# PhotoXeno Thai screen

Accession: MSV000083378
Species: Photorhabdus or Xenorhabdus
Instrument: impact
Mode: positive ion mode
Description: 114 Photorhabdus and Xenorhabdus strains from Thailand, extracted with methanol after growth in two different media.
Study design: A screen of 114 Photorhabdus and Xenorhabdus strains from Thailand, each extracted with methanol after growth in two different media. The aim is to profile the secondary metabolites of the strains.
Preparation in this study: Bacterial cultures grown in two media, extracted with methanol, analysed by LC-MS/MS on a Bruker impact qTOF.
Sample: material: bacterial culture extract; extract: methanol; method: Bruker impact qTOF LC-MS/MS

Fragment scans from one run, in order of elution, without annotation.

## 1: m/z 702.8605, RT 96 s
175.0343 100
204.0602 27
395.0659 12
327.0801 11
254.0753 9
192.9909 7
385.1325 6
226.9514 6
311.0092 6
356.1031 5

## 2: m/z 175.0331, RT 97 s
123.0904 100
110.0832 94
130.0646 83
95.0591 47
171.0946 32
131.0672 23
124.0946 20
129.0663 20
134.0955 20
115.0517 17

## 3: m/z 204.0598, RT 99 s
118.0643 100
130.0639 47
146.0591 33
143.0724 33
132.0799 31
105.0686 31
97.9671 28
144.0808 26
117.0553 25
133.0656 22

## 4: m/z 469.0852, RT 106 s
175.0338 100
210.1131 16
204.0599 11
150.0909 11
164.9208 7
176.0365 6
296.1572 5
102.1256 5
134.0251 5
232.0937 5

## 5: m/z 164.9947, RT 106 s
121.0753 100
123.0912 52
116.0468 43
122.0828 42
120.0825 38
103.0541 36
144.0414 31
117.0586 26
105.0682 24
159.0909 23

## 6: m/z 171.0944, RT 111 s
128.0605 100
129.0694 98
123.0905 83
155.0601 73
110.0827 59
111.9832 55
115.0546 38
95.0595 37
107.0601 26
117.0548 21

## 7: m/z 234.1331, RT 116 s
146.0590 100
212.1182 78
138.0902 67
98.0219 61
109.0648 49
213.1208 43
155.0603 42
118.0645 41
128.0489 36
99.0014 36

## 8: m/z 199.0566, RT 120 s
154.0723 100
98.0590 69
100.0744 54
124.1113 53
156.1018 44
169.1317 41
197.1282 38
153.0663 30
137.0691 29
98.0449 28

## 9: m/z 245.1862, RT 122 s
120.0792 100
157.0436 60
129.0695 58
135.0911 46
195.0766 45
183.0949 36
154.0737 30
173.0409 30
98.0601 28
130.0646 28

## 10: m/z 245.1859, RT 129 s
120.0794 100
154.0722 79
98.0602 65
195.0753 61
174.0887 49
157.0453 36
129.0670 31
114.9950 30
100.1116 29
97.9669 28

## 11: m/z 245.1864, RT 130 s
120.0797 100
100.1097 61
157.0433 50
196.0786 50
154.0724 49
195.0763 45
150.0918 41
103.0524 37
98.0589 36
171.0924 32

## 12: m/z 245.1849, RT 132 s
120.0801 100
195.0754 93
154.0716 61
98.0599 54
127.0960 50
130.0651 47
129.0693 45
97.9672 42
174.0927 40
98.0694 33

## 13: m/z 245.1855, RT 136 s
195.0777 100
120.0804 90
100.1119 72
114.0900 67
177.0650 60
133.0631 55
156.0806 52
157.0426 45
155.0582 43
173.0390 42

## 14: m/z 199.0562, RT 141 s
117.0565 100
156.0800 72
129.0690 67
118.0645 67
154.0728 44
130.0652 43
128.0601 42
146.0587 26
143.0722 25
98.0590 23

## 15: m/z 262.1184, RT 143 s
97.9669 100
130.0636 98
170.0596 87
132.0435 70
118.0654 64
98.0578 63
103.0200 61
115.0529 57
113.9636 57
133.0633 55

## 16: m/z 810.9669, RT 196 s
188.0917 100
170.0811 52
608.2292 37
138.0542 32
421.1457 24
168.0658 21
204.0867 16
218.0662 16
189.0949 13
405.1505 12

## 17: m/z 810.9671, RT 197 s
188.0917 100
170.0811 46
608.2291 34
138.0543 27
421.1446 21
168.0655 17
218.0658 16
405.1511 13
204.0870 12
609.2319 10

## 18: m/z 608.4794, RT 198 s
188.0919 100
138.0541 53
170.0812 48
168.0654 26
421.1457 19
608.4838 17
218.0659 14
204.0868 14
128.0705 14
405.1492 10

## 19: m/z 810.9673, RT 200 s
188.0917 100
170.0812 44
608.2289 38
138.0541 26
421.1450 22
168.0654 20
218.0662 13
405.1502 12
204.0865 11
609.2329 10

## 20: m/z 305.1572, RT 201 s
305.1571 100
263.0530 18
215.0474 18
158.0283 13
116.0149 12
112.0206 12
176.1065 9
170.0949 6
130.0653 6
285.1217 5

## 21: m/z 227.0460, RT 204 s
158.0970 100
143.0723 65
130.0647 34
168.0809 28
154.0638 16
156.0805 15
146.0589 14
144.0784 12
157.0896 11
167.0722 9

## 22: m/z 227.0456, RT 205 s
158.0965 100
143.0726 74
130.0647 30
156.0807 24
168.0813 23
154.0655 16
118.0640 12
144.0803 12
157.0881 11
146.0585 10

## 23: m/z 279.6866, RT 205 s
206.1517 100
183.1485 73
120.0800 61
130.0846 22
103.0198 19
133.0643 17
144.1033 17
195.1492 17
118.0646 16
105.0677 12

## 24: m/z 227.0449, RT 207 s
158.0963 100
143.0723 80
146.0593 26
130.0653 24
156.0805 23
168.0824 23
144.0802 19
181.0977 16
103.0531 14
117.0566 14

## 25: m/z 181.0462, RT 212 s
168.0681 100
109.0749 46
115.0536 46
97.9674 35
135.0914 34
122.0820 27
121.0756 26
140.0489 25
137.1065 22
129.0694 19

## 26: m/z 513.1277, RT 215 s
279.1353 100
215.0235 70
197.0103 65
355.0720 42
122.0714 40
213.1244 40
246.1159 38
233.0333 33
216.0244 28
263.1463 28

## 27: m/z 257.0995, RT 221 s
257.0994 100
156.0799 33
184.0766 25
212.0718 21
201.0643 19
120.0790 17
100.1106 17
121.0763 14
155.0627 13
242.1306 13

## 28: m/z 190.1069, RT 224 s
144.0440 100
167.0860 97
116.0490 82
165.0699 72
152.0623 68
117.0557 62
107.0485 54
115.0526 38
140.0502 22
103.0537 21

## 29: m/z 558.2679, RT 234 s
385.1645 100
403.1751 75
212.0592 58
230.0701 54
248.0803 21
386.1670 17
404.1789 11
168.0694 9
297.1478 8
315.1594 6

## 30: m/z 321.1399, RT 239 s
131.0487 100
130.0641 52
148.0742 51
173.0598 50
107.0479 46
190.0866 45
228.0970 43
129.0651 32
98.0706 30
275.1438 30

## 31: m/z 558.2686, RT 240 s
385.1646 100
403.1746 62
212.0591 57
230.0697 51
248.0807 21
386.1678 16
404.1780 10
297.1487 8
213.0624 7
166.0539 6

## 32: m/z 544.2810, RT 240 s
371.1755 100
372.1790 17
369.1868 16
275.1177 12
257.1077 8
387.1973 7
370.1898 7
143.0389 5

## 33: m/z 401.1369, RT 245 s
307.1144 100
128.1059 41
230.1134 37
157.0430 31
311.1400 31
131.9737 24
200.0378 22
243.0794 22
142.0854 20
174.0908 20

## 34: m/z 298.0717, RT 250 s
279.0764 100
206.0805 74
255.1488 70
143.0713 64
234.0792 50
144.0786 25
187.0872 25
110.0684 24
251.0836 24
207.0893 22

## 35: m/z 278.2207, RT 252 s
114.0905 100
230.1977 63
142.0860 51
185.1648 30
213.1624 30
212.0739 20
262.1443 17
234.1242 12
210.0757 12
170.0636 12

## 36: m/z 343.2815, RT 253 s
128.1059 100
132.1008 66
174.1132 27
248.0849 20
343.2816 20
144.0809 13
146.0709 13
114.0907 12
214.0493 10
121.0641 9

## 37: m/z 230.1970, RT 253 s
135.0912 100
115.0531 56
109.0750 49
122.0591 27
122.0830 25
174.0918 24
183.0967 23
129.0689 21
103.0520 20
128.0619 20

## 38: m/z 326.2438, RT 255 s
115.0201 100
174.0579 17
134.0253 12
132.0464 12
163.0345 11
181.0443 11
114.0901 8
120.0792 8
117.0160 7
130.0643 6

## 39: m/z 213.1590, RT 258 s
114.0904 100
103.0534 52
167.0600 41
140.0485 31
98.0586 28
192.9942 19
211.1457 14
104.0602 14
154.0723 14
139.0844 11

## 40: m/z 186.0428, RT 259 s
141.1016 100
99.0902 85
183.0917 38
98.0183 22
145.0968 22
107.0239 19
103.0525 13
121.0220 13
142.1044 10
112.0168 10

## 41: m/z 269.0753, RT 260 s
124.0494 100
121.0640 46
121.0223 32
144.0432 29
112.0163 29
222.0580 26
105.0687 20
103.0530 17
98.0182 16
130.0273 14

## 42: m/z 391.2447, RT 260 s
209.0896 100
97.9895 84
149.0225 69
391.2447 62
114.0903 44
197.1277 44
142.0846 41
218.0502 36
192.9949 35
169.1348 30

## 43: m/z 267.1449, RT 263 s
222.0582 100
114.0900 91
142.0855 58
124.0501 55
118.0642 52
176.0525 37
97.9895 21
128.1066 20
100.1109 20
120.0801 18

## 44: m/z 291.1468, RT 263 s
118.0673 100
114.0906 35
230.1972 26
142.0860 24
174.0913 19
217.1356 15
150.0907 13
133.0636 9
213.1663 8
120.0803 8

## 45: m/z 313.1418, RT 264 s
174.0912 100
150.0907 58
133.0624 41
157.0644 33
129.0690 33
98.0698 30
228.0978 30
115.0967 22
132.0799 16
211.0708 15

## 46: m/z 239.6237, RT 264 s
95.0589 100
223.0859 55
221.0712 34
198.0554 23
146.0597 22
195.0917 19
181.0747 15
166.0658 15
222.0742 10
158.0602 9

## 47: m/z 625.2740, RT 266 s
478.2402 100
581.2858 77
228.0978 43
533.2818 31
270.1201 26
582.2881 22
479.2434 21
150.0904 17
211.0714 14
390.1926 13

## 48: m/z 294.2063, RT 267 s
118.0671 100
174.0912 72
150.0907 61
129.0689 40
133.0628 37
114.0908 31
115.0964 30
98.0702 30
120.0803 29
157.0633 21

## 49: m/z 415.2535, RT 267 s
120.0798 100
174.0912 37
166.0861 36
267.1456 35
342.1877 24
162.0912 23
150.0907 22
133.0623 15
157.0645 13
129.0691 11

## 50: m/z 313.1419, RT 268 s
174.0915 100
150.0908 64
133.0625 32
157.0646 32
228.0976 28
129.0691 28
98.0699 27
267.1454 24
115.0967 18
132.0799 14

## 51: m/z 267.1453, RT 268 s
222.0583 100
120.0801 92
118.0638 63
176.0531 54
181.0969 40
164.0706 29
166.0863 24
137.0704 22
100.1102 21
114.0912 18

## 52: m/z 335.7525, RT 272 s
132.0646 100
114.0908 66
142.0855 57
132.1017 42
120.0810 25
213.1578 24
326.2426 24
160.0792 22
333.1857 20
232.1759 18

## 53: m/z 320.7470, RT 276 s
114.0903 100
315.2499 84
142.0856 79
185.1647 38
213.1601 33
202.1660 17
272.1289 16
316.2534 13
185.1379 12
318.1336 10

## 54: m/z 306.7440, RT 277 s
304.1545 100
114.0904 76
142.0857 58
213.1594 38
190.0311 25
286.1448 19
131.0490 18
305.1566 17
188.1752 16
185.1648 14

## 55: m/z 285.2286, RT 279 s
114.0904 100
142.0856 47
244.2131 35
213.1599 17
144.0803 14
227.1857 10
185.1649 9
115.0936 6
221.0924 6
100.1107 5

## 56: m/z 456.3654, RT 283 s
114.0903 100
142.0866 76
327.7560 64
154.0853 48
328.2579 44
313.7536 43
213.1599 33
314.2527 33
326.2448 30
442.3461 24

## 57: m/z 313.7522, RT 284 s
114.0902 100
142.0855 94
213.1597 46
188.1756 28
185.1649 20
301.2598 11
313.7521 11
196.1330 9
143.0889 8
115.0936 7

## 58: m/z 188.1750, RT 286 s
144.0789 100
99.0910 55
141.1017 41
132.1013 39
143.0718 35
118.0655 30
103.0540 29
146.0593 27
117.0556 24
120.0807 22

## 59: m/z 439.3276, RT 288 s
313.7520 100
142.0856 76
114.0903 62
326.2432 50
213.1594 41
314.2540 40
188.1754 31
185.1649 27
439.3278 17
196.1323 16

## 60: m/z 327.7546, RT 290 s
114.0904 100
171.1491 82
142.0857 73
312.2285 46
199.1440 40
230.1974 26
213.1664 19
185.1648 15
326.2522 14
313.2312 9

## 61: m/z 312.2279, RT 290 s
114.0903 100
142.0856 37
100.1107 16
213.1605 13
188.1759 11
128.1061 10
171.1492 10
185.1652 9
115.0935 7

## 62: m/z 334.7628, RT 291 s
114.0903 100
142.0856 77
213.1607 42
185.1647 35
326.2453 34
230.1974 15
334.7629 10
327.2484 7
115.0937 6
143.0890 6

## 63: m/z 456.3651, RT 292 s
114.0903 100
456.3652 98
343.2810 83
334.7635 80
142.0854 78
326.2449 40
213.1610 28
335.2657 27
185.1651 23
344.2858 18

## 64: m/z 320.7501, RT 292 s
114.0903 100
142.0856 96
100.1107 40
188.1758 40
213.1596 40
227.1753 34
128.1059 33
156.1012 28
185.1648 16
199.1803 10

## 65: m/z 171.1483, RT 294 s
123.0663 100
122.0597 88
108.0420 33
130.0685 29
128.0495 26
115.0519 25
132.0449 24
95.9879 22
109.0132 21
153.0593 19

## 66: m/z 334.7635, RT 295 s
114.0903 100
142.0856 80
213.1606 44
326.2452 38
185.1647 38
230.1974 16
334.7628 11
327.2483 8
143.0890 6
115.0937 6

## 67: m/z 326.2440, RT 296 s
114.0903 100
142.0867 29
106.9975 25
185.1641 17
171.1483 15
147.0586 14
213.1614 14
118.0310 13
188.0698 12
195.0621 12

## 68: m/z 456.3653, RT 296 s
114.0903 100
456.3653 90
142.0852 65
343.2819 36
334.7633 17
335.2644 13
213.1595 11
185.1641 9
326.2498 8
230.1979 8

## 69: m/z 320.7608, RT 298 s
100.1108 100
114.0904 53
142.0857 48
128.1061 35
156.1014 26
188.1756 26
227.1753 25
213.1599 23
185.1647 13
320.7594 11

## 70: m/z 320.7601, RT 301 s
100.1107 100
114.0903 52
142.0856 52
128.1062 29
227.1753 24
188.1756 24
213.1597 21
156.1014 20
185.1650 11
320.7599 11

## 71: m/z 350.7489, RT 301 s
114.0905 100
142.0856 83
213.1599 45
326.2442 42
185.1644 41
262.1691 17
245.1411 15
118.0678 14
350.7485 13
100.1110 10

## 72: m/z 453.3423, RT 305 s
114.0906 100
142.0849 80
100.1113 55
326.2445 48
185.1655 39
320.7607 39
213.1614 39
321.2596 38
311.0891 37
202.1920 23

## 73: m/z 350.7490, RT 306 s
118.0675 100
343.2815 56
114.0905 33
142.0857 29
217.1369 28
350.7491 15
344.2843 10
245.1322 10
213.1619 9
230.1974 8

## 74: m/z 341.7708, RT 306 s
114.0904 100
142.0856 74
227.1753 26
340.2596 24
199.1803 23
230.1973 15
100.1108 11
213.1667 9
185.1648 8
326.2534 8

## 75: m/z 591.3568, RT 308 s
133.0845 100
177.1127 44
129.1030 16
341.7709 13
178.1163 13
340.2592 11
142.0854 10
131.0688 10
190.0876 9
276.9869 9

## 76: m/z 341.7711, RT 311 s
100.1108 100
114.0904 39
142.0856 32
128.1062 20
213.1612 17
340.2598 16
185.1648 16
156.1014 13
227.1755 11
230.1975 10

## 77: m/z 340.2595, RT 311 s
100.1108 100
114.0903 70
128.1062 31
142.0858 27
156.1014 10
185.1649 8
213.1632 8
230.1976 7
101.1141 6
227.1757 5

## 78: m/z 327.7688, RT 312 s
100.1107 100
114.0903 80
142.0854 73
128.1061 48
156.1013 38
227.1752 37
213.1598 20
188.1757 19
202.1912 17
327.7673 16

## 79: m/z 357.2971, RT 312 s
100.1106 100
114.0902 75
128.1062 40
142.0855 31
156.1008 14
262.1694 9
213.1605 8
185.1642 8
118.0675 8
101.1142 7

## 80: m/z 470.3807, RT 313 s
142.0849 100
114.0902 100
470.3813 97
100.1100 41
357.2972 38
341.7686 27
213.1597 20
343.2811 20
244.2143 16
326.2420 13

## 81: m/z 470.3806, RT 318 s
114.0902 100
341.7704 83
357.2962 82
470.3816 78
142.0857 65
100.1108 41
326.2430 33
213.1607 29
185.1635 27
200.0914 22

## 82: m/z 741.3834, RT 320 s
741.3860 100
357.7565 12
358.2597 5
258.1314 4
133.0848 4
111.0437 3
326.2423 3
533.9138 3
177.1123 2
178.1130 2

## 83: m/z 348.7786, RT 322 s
100.1107 100
128.1061 39
343.2813 30
156.1012 25
114.0904 25
142.0857 20
227.1754 15
199.1803 15
340.2613 12
348.7785 11

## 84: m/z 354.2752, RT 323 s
118.0675 100
114.0904 69
100.1107 34
142.0857 33
217.1370 16
128.1063 15
101.1142 8
115.0935 7
213.1606 7
244.2131 6

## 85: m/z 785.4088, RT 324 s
785.4111 100
564.9158 19
565.4142 7
133.0854 5
384.2976 4
116.0684 4
326.2457 3
565.9209 3
442.3484 3
129.1001 3

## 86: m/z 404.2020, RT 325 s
133.0853 100
232.1184 53
99.0429 30
111.0433 29
404.2003 28
144.0780 28
177.1120 25
122.0643 24
100.0504 19
142.0850 18

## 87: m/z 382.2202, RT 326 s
326.2437 100
213.1606 76
185.1647 59
142.0857 55
114.0903 53
329.2663 20
327.2469 17
278.2210 13
230.1971 8
100.0742 8

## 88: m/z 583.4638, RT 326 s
583.4651 100
142.0859 82
100.1105 80
348.7777 74
114.0897 61
129.1022 56
349.2787 45
340.2626 41
357.2940 40
371.3134 39

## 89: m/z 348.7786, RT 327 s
100.1107 100
114.0903 37
142.0856 31
128.1061 30
156.1015 21
213.1600 17
348.7783 15
340.2599 15
185.1646 15
343.2812 14

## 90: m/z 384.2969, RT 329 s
133.0852 100
214.1801 63
147.1121 60
326.2443 57
102.0664 53
213.1600 49
124.0798 39
185.1649 38
142.0856 38
114.0903 35

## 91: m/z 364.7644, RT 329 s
100.1107 100
118.0674 48
128.1058 27
114.0903 20
357.2976 20
142.0855 19
156.1013 16
364.7651 12
227.1753 10
343.2811 9

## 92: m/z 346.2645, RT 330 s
100.1107 100
114.0903 28
142.0855 25
128.1061 17
340.2605 16
227.1772 12
156.1016 11
213.1598 11
185.1648 11
244.2129 8

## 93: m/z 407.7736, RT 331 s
406.2175 100
232.1177 8

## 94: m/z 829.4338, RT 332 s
829.4347 100
571.9071 48
572.4061 16
129.1019 15
565.4025 14
133.0863 14
572.9092 13
590.8773 9
528.2435 7
539.9007 7

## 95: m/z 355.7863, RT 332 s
100.1107 100
128.1061 57
156.1013 35
199.1803 17
354.2750 11
227.1751 11
230.1975 9
241.1911 8
355.7860 7
101.1142 6

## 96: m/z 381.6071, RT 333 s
312.2286 100
375.9361 100
354.2709 84
142.0856 72
360.2743 67
129.1012 54
376.2698 47
326.2444 45
171.1494 45
100.1106 40

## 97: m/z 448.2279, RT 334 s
448.2278 100
133.0850 45
369.9524 23
376.9354 23
377.2698 20
99.0426 13
385.2909 10
122.0637 10
100.1107 9
370.2865 8

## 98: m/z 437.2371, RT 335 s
369.9526 100
385.2931 53
129.1015 29
370.2872 19
385.7959 18
363.9465 15
257.1973 12
133.0847 11
100.1114 10
376.7787 9

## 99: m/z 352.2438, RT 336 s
100.1107 100
156.1013 25
227.1756 21
128.1061 21
199.1803 21
340.2607 11
142.0856 9
114.0906 8
241.1907 5
101.1141 5

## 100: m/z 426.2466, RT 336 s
133.0852 100
369.9528 82
385.2928 64
129.1021 58
144.0761 57
100.1105 56
370.2863 54
166.0901 51
365.2820 49
188.1029 45
